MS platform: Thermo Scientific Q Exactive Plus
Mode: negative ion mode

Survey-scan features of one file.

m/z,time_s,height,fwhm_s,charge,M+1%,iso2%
676.3347,744,3.1e5,3,1,37,-
89.9379,744,2.4e5,4,-,-,-
935.5183,744,2.0e5,4,1,55,-
681.1821,744,2.0e5,3,-,-,-
486.0943,744,1.8e5,3,-,-,-
607.1087,744,1.7e5,3,-,-,-
464.0737,744,1.5e5,3,-,-,-
377.2100,744,1.3e5,4,-,-,-
627.2951,744,1.2e5,3,-,-,-
691.2439,744,1.1e5,4,-,-,-
90.0509,745,4.9e5,2,-,-,-
696.3965,745,4.1e5,2,-,-,-
855.4873,745,3.6e5,3,1,45,-
538.3205,745,3.4e5,3,1,33,-
679.4058,745,3.2e5,3,1,35,-
718.4170,745,2.7e5,2,-,-,-
695.1615,745,2.3e5,3,1,33,-
894.5011,745,2.1e5,3,1,48,-
725.2080,745,1.9e5,2,-,-,-
877.4707,745,1.8e5,3,1,48,-
90.0494,745,1.8e5,3,-,-,-
701.3880,745,1.8e5,3,1,42,-
1123.4465,745,1.6e5,3,1,56,-
462.3222,745,1.6e5,2,-,-,-
769.2567,745,1.4e5,3,-,-,-
1167.4733,745,1.3e5,2,1,40,-
257.1759,745,1.3e5,3,-,-,-
872.4792,745,1.2e5,3,1,48,-
90.1624,745,1.2e5,2,-,-,-
831.4370,745,1.2e5,2,1,47,-
511.2737,745,1.1e5,5,-,-,-
672.3747,745,1.0e5,3,-,-,-
443.0886,746,1.0e6,3,1,17,-
727.1880,746,6.7e5,3,1,38,-
771.2366,746,5.0e5,5,1,40,-
506.0843,746,5.0e5,3,-,-,-
991.3838,746,2.8e5,2,1,54,-
1035.4120,746,2.4e5,2,1,50,-
1079.4187,746,1.8e5,3,-,-,-
528.1053,746,1.7e5,3,-,-,-
739.1884,746,1.6e5,4,1,53,-
859.3166,747,4.2e5,3,-,-,-
815.2639,747,4.0e5,3,1,42,-
903.3457,747,3.7e5,3,-,-,-
947.3556,747,3.0e5,3,-,-,-
651.1357,747,2.7e5,3,1,34,-
783.2373,747,1.9e5,3,1,38,-
827.2646,747,1.6e5,3,-,-,-
915.3460,747,1.5e5,3,1,42,-
411.2156,747,1.4e5,3,-,-,-
871.3171,747,1.4e5,4,1,45,-
959.3564,747,1.3e5,3,-,-,-
160.8421,747,1.1e5,9,-,-,-
513.2894,747,5.5e5,4,1,30,-
305.1761,747,2.8e5,2,-,-,-
430.2965,747,2.4e5,2,-,-,-
191.1079,747,2.4e5,4,-,-,-
187.8611,747,1.7e5,13,-,-,-
351.1817,747,1.5e5,3,-,-,-
121.0295,747,1.1e5,38,-,-,-
279.1091,748,1.2e6,3,-,-,-
417.0955,748,1.1e6,4,1,16,-
493.3173,748,1.7e5,34,1,31,-
233.1036,748,1.3e5,3,-,-,-
480.0911,748,1.2e5,3,-,-,-
379.2102,749,2.3e5,3,-,-,-
396.2388,749,2.2e5,3,-,-,-
433.2808,749,1.7e5,3,-,-,-
215.1653,749,1.7e5,3,-,-,-
374.2185,749,1.6e5,3,-,-,-
423.2753,749,1.6e5,14,1,22,-
146.9660,749,8.4e5,15,-,-,-
481.3171,749,5.9e5,3,1,29,-
498.2135,749,1.3e5,2,-,-,-
506.3488,750,5.4e5,3,1,31,-
313.2386,751,3.3e5,3,1,20,-
749.4699,751,3.2e5,3,1,51,-
395.2440,751,2.5e5,3,-,-,-
362.2914,751,7.0e5,3,1,19,-
327.0876,751,3.3e5,3,1,18,-
435.2753,751,2.5e5,3,-,-,-
759.3104,752,2.7e5,5,1,43,-
807.4408,752,1.9e5,4,1,46,-
631.3852,752,1.6e5,3,1,47,-
540.3366,753,7.4e5,4,1,32,-
421.0905,753,1.9e5,3,-,-,-
405.3124,753,1.4e5,3,-,-,-
583.2564,753,6.8e5,2,1,33,-
424.2468,753,1.3e5,2,1,24,-
465.3219,754,1.2e6,3,1,31,-
447.0836,754,2.7e5,3,1,15,-
481.3536,755,3.0e5,4,1,29,-
821.4932,755,2.5e5,3,1,48,-
543.2576,755,1.4e5,4,-,-,-
459.2731,755,9.3e5,3,1,28,-
443.0886,755,8.7e5,6,1,15,-
783.6009,755,7.4e5,3,1,53,-
507.1014,755,6.8e5,3,1,18,-
425.1184,755,5.0e5,3,1,14,-
309.2073,755,4.4e5,4,1,19,-
